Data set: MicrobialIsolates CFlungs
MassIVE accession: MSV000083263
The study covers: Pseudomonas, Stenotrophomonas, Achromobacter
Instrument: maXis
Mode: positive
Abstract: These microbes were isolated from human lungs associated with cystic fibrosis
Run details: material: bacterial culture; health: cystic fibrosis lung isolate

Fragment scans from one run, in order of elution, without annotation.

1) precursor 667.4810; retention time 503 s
293.128 : 2
324.230 : 14
325.234 : 4
326.247 : 100
327.250 : 26
328.255 : 4
340.220 : 3
342.241 : 64
343.244 : 20
344.247 : 3
346.213 : 8
348.228 : 9

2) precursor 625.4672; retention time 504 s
298.213 : 39
299.223 : 11
300.229 : 86
301.233 : 22
302.220 : 6
324.230 : 14
325.236 : 9
326.246 : 100
327.249 : 48
328.249 : 8
342.244 : 7

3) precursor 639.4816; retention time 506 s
312.234 : 9
313.235 : 3
314.247 : 43
315.250 : 13
324.231 : 7
325.232 : 5
326.247 : 100
327.252 : 30
328.255 : 7
343.232 : 2
348.225 : 2
400.055 : 2

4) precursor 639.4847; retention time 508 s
298.213 : 4
312.232 : 9
313.233 : 5
314.247 : 53
315.248 : 15
316.222 : 3
324.229 : 5
325.233 : 3
326.247 : 100
327.250 : 30
328.250 : 4
342.242 : 4
364.013 : 3

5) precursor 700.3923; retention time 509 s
169.048 : 8
211.131 : 19
315.105 : 82
316.104 : 10
333.119 : 12
357.188 : 6
374.251 : 10
407.275 : 73
408.277 : 17
503.242 : 13
553.333 : 20
554.333 : 7
555.323 : 6
700.391 : 100

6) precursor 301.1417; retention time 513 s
159.069 : 43
160.073 : 13
172.076 : 17
175.065 : 12
299.223 : 34
301.140 : 100

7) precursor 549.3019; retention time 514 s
104.991 : 13
149.018 : 12
215.102 : 11
233.112 : 37
234.116 : 4
260.161 : 11
261.164 : 7
287.185 : 4
288.196 : 13
289.202 : 5
379.171 : 73
380.173 : 15
381.181 : 6
549.300 : 100

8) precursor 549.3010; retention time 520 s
104.991 : 14
149.019 : 10
160.038 : 7
175.066 : 8
200.068 : 6
215.102 : 8
233.113 : 28
256.133 : 15
260.163 : 71
261.169 : 25
288.196 : 25
379.170 : 100
380.173 : 22
381.181 : 9
515.288 : 27
516.298 : 15
547.317 : 32
549.300 : 70

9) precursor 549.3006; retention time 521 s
104.992 : 10
149.013 : 8
158.060 : 5
233.114 : 20
244.164 : 5
256.134 : 15
258.148 : 10
260.164 : 100
261.167 : 21
288.195 : 16
289.198 : 8
379.169 : 53
380.172 : 18
498.281 : 6
515.289 : 21
516.292 : 7
547.315 : 31
549.300 : 51

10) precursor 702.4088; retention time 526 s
315.108 : 49
316.108 : 15
352.257 : 20
388.315 : 13
389.322 : 14
409.292 : 55
410.297 : 25
503.249 : 12
531.283 : 30
532.276 : 15
555.354 : 38
556.375 : 21
702.411 : 100

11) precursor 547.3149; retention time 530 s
172.078 : 6
182.062 : 6
198.186 : 6
200.072 : 6
244.165 : 7
256.135 : 24
257.137 : 6
258.148 : 8
260.165 : 98
261.166 : 12
288.197 : 30
379.171 : 11
515.290 : 100
516.294 : 29
517.294 : 12
545.329 : 5

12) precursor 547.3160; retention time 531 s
146.059 : 6
172.069 : 7
175.066 : 6
199.060 : 7
200.072 : 20
244.165 : 8
256.131 : 30
257.139 : 10
260.165 : 100
261.168 : 30
262.166 : 7
286.173 : 6
288.193 : 14
379.160 : 7
515.290 : 87
516.293 : 32
517.293 : 6
544.344 : 9

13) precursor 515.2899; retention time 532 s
146.060 : 14
174.055 : 18
175.062 : 18
176.072 : 8
256.129 : 7
258.148 : 100
259.150 : 14
260.161 : 22
300.090 : 7
301.095 : 8
313.098 : 9
341.129 : 7
383.173 : 9
411.214 : 8
481.286 : 11
499.294 : 23
500.300 : 13
515.289 : 33

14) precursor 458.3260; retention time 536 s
159.068 : 8
160.070 : 4
172.075 : 4
184.077 : 3
185.083 : 4
186.093 : 3
270.186 : 100
271.189 : 19
272.190 : 3
458.326 : 40

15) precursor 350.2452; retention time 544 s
348.228 : 5
350.245 : 100

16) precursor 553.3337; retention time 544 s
153.126 : 4
172.142 : 4
189.150 : 5
211.127 : 9
323.079 : 4
351.099 : 3
357.192 : 5
407.278 : 7
435.205 : 3
551.326 : 8
553.334 : 100

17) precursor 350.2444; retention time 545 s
348.227 : 5
350.242 : 100

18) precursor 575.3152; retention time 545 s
104.992 : 10
149.018 : 9
215.101 : 5
233.111 : 21
234.111 : 6
260.163 : 6
275.126 : 6
286.178 : 4
288.195 : 10
305.122 : 4
314.212 : 4
379.170 : 74
380.172 : 23
575.314 : 100

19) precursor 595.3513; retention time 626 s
322.073 : 73
323.077 : 29
324.084 : 5
325.084 : 10
335.083 : 12
336.092 : 8
337.095 : 11
339.075 : 30
395.135 : 6
449.227 : 8
451.206 : 10
466.229 : 6
479.238 : 6
561.350 : 8
595.351 : 100

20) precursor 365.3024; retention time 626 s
158.965 : 5
226.952 : 15
294.941 : 6
365.303 : 100

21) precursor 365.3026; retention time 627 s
158.966 : 13
226.948 : 9
294.930 : 5
365.303 : 100

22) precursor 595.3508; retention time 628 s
322.073 : 47
323.078 : 27
335.079 : 11
336.082 : 8
337.098 : 16
338.098 : 6
339.075 : 24
340.077 : 10
449.218 : 10
561.345 : 6
562.354 : 9
579.371 : 7
595.349 : 100
